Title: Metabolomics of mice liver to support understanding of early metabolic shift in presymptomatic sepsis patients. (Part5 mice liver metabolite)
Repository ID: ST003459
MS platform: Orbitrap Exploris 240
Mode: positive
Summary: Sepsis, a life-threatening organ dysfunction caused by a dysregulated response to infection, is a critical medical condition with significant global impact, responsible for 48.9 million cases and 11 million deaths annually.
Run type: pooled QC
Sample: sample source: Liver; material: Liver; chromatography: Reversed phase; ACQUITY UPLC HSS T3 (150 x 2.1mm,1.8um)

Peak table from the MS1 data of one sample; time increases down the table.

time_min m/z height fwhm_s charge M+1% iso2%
5.89 384.772 1.4e6 3 2 45 -
5.89 290.171 1.3e6 3 1 14 -
5.89 312.153 1.1e6 3 1 13 -
5.89 255.132 8.0e5 3 - - -
5.89 256.850 4.9e5 3 3 53 -
5.89 300.217 4.7e5 3 - - -
5.89 306.145 3.7e5 3 - - -
5.89 215.139 2.8e5 3 - - -
5.89 418.279 2.5e5 3 3 74 -
5.89 201.123 1.9e5 4 - - -
5.89 502.299 1.4e5 3 - - -
5.89 513.303 1.4e5 4 1 32 -
5.89 389.239 1.3e5 3 - - -
5.89 508.255 1.3e5 3 3 104 -
5.89 567.009 1.3e5 3 - - -
5.89 252.109 1.2e5 5 - - -
5.89 187.144 1.2e5 3 - - -
5.90 364.719 3.6e5 3 2 47 -
5.90 444.222 3.5e5 3 - - -
5.90 589.260 3.3e5 3 2 53 -
5.90 515.643 2.6e5 3 3 47 -
5.90 417.246 2.5e5 3 - - -
5.90 556.346 2.4e5 3 - - -
5.90 547.321 1.3e5 3 - - -
5.91 369.175 6.0e5 3 - - -
5.91 281.099 6.0e5 3 - - -
5.91 314.716 6.0e5 3 2 31 -
5.91 347.193 5.7e5 3 1 20 -
5.91 333.192 3.6e5 3 1 19 -
5.91 269.160 3.3e5 3 - - -
5.91 331.198 3.2e5 3 - - -
5.91 482.245 2.3e5 5 2 54 -
5.91 393.212 1.8e5 3 - - -
5.91 516.212 1.5e5 4 - - -
5.91 353.180 1.4e5 3 - - -
5.92 308.197 8.7e5 3 - - -
5.92 253.128 6.7e5 3 - - -
5.92 350.171 3.1e5 2 - - -
5.92 373.281 1.7e5 4 - - -
5.92 437.200 1.6e5 3 - - -
5.92 650.315 1.6e5 3 - - -
5.92 270.155 1.5e5 3 - - -
5.93 242.666 4.3e5 3 - - -
5.93 437.251 4.1e5 3 - - -
5.93 159.102 3.4e5 3 - - -
5.93 499.252 2.8e5 3 - - -
5.93 370.214 2.7e5 3 - - -
5.93 276.181 2.3e5 2 - - -
5.93 487.782 2.2e5 3 2 70 -
5.93 258.170 2.1e5 3 - - -
5.93 279.137 1.9e5 4 - - -
5.93 462.933 1.7e5 3 - - -
5.93 693.896 1.5e5 3 - - -
5.93 85.065 1.4e5 3 - - -
5.93 264.188 1.3e5 3 - - -
5.93 509.955 1.3e5 3 - - -
5.94 344.211 1.0e6 3 2 32 -
5.94 313.122 5.0e5 3 1 20 -
5.94 386.213 3.2e5 3 - - -
5.94 393.225 3.0e5 3 - - -
5.94 327.181 2.6e5 3 - - -
5.94 394.744 2.4e5 3 - - -
5.94 548.634 1.6e5 3 - - -
5.94 566.811 1.2e5 3 - - -
5.96 645.876 5.7e5 3 2 74 -
5.96 253.152 4.3e5 3 - - -
5.96 430.920 2.8e5 3 - - -
5.96 554.329 2.6e5 3 - - -
5.96 389.205 2.3e5 3 - - -
5.96 755.077 1.4e5 3 3 153 -
5.97 288.192 1.3e6 3 - - -
5.97 350.217 9.5e5 3 3 51 -
5.97 524.822 7.7e5 3 2 49 -
5.97 361.198 5.8e5 3 - - -
5.97 250.093 5.6e5 3 - - -
5.97 310.174 4.8e5 3 - - -
5.97 199.144 4.1e5 3 - - -
5.97 450.209 3.9e5 3 2 47 -
5.97 405.733 3.8e5 3 2 38 -
5.97 344.228 3.0e5 3 - - -
5.97 540.179 2.7e5 3 - - -
5.97 351.224 1.8e5 3 - - -
5.98 485.933 3.2e5 3 - - -
5.98 283.126 3.1e5 3 - - -
5.98 572.313 2.5e5 3 3 97 -
5.98 831.421 2.1e5 4 1 35 -
5.98 473.572 1.6e5 3 3 89 -
5.98 425.251 1.6e5 3 - - -
5.98 444.293 1.5e5 3 - - -
5.98 709.856 1.4e5 3 2 56 -
5.98 606.990 1.4e5 3 - - -
5.99 603.829 1.0e6 3 2 66 -
5.99 501.303 4.5e5 3 - - -
5.99 541.791 3.3e5 3 2 79 -
5.99 523.285 2.8e5 3 1 33 -
5.99 542.042 2.7e5 3 - - -
5.99 708.371 2.6e5 3 3 120 -
5.99 659.009 2.5e5 2 - - -
5.99 722.053 2.4e5 3 3 133 -
5.99 790.878 2.2e5 3 - - -
